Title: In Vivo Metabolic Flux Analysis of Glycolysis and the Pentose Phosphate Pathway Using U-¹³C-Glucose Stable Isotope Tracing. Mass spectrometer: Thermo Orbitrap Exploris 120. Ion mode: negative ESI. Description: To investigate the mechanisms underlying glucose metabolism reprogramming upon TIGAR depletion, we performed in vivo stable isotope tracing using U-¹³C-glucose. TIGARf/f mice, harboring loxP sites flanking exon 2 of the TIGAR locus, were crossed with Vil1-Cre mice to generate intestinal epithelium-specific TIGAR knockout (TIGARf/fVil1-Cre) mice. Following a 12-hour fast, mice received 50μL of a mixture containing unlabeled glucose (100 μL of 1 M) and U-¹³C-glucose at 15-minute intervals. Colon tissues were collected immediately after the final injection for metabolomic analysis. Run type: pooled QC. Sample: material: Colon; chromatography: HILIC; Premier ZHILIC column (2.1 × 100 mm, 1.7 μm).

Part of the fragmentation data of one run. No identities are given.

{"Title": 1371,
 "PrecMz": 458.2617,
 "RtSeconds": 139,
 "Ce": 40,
 "peakList": {"203.0869": 100,"202.0788": 98,"201.0716": 32}}

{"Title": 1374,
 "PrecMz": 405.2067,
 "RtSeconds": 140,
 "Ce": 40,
 "peakList": {"202.0788": 100,"203.0867": 97,"80.9652": 85,"201.0717": 34}}

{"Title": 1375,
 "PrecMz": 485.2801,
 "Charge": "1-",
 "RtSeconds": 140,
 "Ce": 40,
 "peakList": {"202.0788": 100,"203.0873": 87,"201.0717": 35,"485.2805": 12,"59.0141": 5}}

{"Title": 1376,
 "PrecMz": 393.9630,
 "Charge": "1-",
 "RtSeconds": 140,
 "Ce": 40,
 "peakList": {"202.0788": 100,"203.0870": 96,"201.0717": 32,"217.0028": 17,"59.0138": 17}}

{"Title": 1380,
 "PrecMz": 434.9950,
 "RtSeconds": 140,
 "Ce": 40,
 "peakList": {"202.0788": 100,"203.0869": 95,"201.0713": 30,"244.9553": 7}}

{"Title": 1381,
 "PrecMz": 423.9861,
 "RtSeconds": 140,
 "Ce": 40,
 "peakList": {"203.0865": 100,"202.0788": 91,"201.0712": 39}}

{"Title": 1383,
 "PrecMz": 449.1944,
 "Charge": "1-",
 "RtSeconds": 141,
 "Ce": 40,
 "peakList": {"203.0869": 100,"202.0788": 98,"201.0719": 38,"201.0264": 5}}

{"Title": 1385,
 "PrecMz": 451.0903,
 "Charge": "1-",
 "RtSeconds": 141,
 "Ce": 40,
 "peakList": {"202.0788": 100,"203.0867": 92,"201.0714": 36,"451.0887": 5}}

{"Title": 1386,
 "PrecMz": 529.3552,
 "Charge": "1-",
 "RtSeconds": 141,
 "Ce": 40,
 "peakList": {"202.0788": 100,"203.0868": 91,"201.0716": 37}}

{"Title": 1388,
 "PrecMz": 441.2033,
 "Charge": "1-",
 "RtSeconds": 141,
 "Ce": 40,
 "peakList": {"441.2015": 100,"202.0788": 89,"203.0869": 85,"201.0713": 32,"254.1547": 10,"294.1506": 5}}

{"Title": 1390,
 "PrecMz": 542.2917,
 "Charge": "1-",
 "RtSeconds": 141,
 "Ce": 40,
 "peakList": {"202.0788": 100,"203.0868": 91,"201.0720": 36,"542.2894": 11}}

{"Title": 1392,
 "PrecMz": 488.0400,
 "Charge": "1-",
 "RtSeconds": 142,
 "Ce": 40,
 "peakList": {"202.0788": 100,"203.0867": 85,"201.0713": 37,"244.9544": 7}}
